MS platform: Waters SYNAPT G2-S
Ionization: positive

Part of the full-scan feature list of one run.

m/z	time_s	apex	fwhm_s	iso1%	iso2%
157.144	46	3.8e2	5	-	-
220.155	47	6.3e2	20	-	-
218.930	47	5.6e2	12	-	-
393.206	47	4.8e2	18	-	-
96.056	47	4.7e2	9	-	-
180.149	47	4.6e2	9	-	-
288.922	47	4.4e2	21	-	-
157.108	48	5.2e2	20	-	-
141.982	48	4.9e2	8	-	-
222.171	48	4.5e2	12	-	-
136.979	48	4.0e2	13	-	-
818.360	48	3.7e2	8	-	-
252.906	48	3.6e2	12	-	-
133.076	50	4.0e2	6	-	-
89.940	50	3.9e2	15	-	-
204.889	50	3.1e2	8	-	-
552.510	52	3.9e2	11	-	-
187.003	54	3.2e2	9	-	-
